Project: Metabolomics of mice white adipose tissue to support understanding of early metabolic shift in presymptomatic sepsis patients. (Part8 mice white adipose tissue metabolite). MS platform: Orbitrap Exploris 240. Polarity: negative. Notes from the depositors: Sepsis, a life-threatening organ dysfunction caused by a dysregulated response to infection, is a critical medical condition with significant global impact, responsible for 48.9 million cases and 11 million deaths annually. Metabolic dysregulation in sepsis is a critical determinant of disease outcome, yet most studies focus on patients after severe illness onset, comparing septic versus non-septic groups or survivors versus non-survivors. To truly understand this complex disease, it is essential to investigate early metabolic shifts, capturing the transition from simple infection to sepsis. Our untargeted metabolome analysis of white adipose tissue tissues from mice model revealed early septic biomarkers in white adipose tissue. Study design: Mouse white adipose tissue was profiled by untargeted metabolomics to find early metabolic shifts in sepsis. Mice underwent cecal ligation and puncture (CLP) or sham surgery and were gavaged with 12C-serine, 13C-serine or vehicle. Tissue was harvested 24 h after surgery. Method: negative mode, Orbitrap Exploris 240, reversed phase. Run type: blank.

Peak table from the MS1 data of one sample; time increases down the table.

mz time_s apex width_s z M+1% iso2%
315.864 251 3.4e4 23 - - -
218.867 251 3.7e4 13 - - -
190.888 251 3.0e4 24 - - -
162.934 251 2.5e4 33 - - -
352.853 252 1.1e5 43 - - -
498.785 252 8.1e4 36 1 19 70
461.795 252 5.6e4 15 1 25 86
455.787 252 4.2e4 85 1 27 59
654.720 252 4.1e4 14 - - -
455.758 252 3.8e4 42 - - -
469.782 252 3.7e4 14 - - -
305.860 252 3.0e4 14 - - -
539.788 252 2.8e4 13 - - -
147.942 252 2.7e4 13 - - -
451.791 252 2.6e4 17 1 28 -
102.934 253 8.0e4 11 - - -
220.909 253 6.3e4 26 - - -
146.931 253 4.9e4 82 - - -
263.866 253 4.8e4 46 - - -
611.718 253 4.7e4 15 - - -
496.790 253 5.4e4 69 1 31 -
646.687 253 3.6e4 12 - - -
509.797 253 3.4e4 24 1 25 -
164.895 253 3.1e4 24 - - -
235.910 253 2.5e4 40 - - -
98.907 254 4.4e4 13 - - -
342.825 254 3.8e4 40 - - -
191.936 255 2.5e4 15 - - -
228.897 255 2.5e4 42 - - -
119.908 256 4.3e4 2 - - -
599.718 259 3.0e4 79 - - -
178.880 260 3.4e4 13 - - -
165.844 263 8.1e4 71 - - -
253.965 263 5.2e4 11 - - -
119.908 263 5.1e4 5 - - -
295.882 263 4.6e4 57 - - -
283.856 264 8.7e4 14 - - -
285.853 264 5.5e4 12 - - -
210.879 264 4.9e4 12 - - -
309.856 267 5.0e4 86 - - -
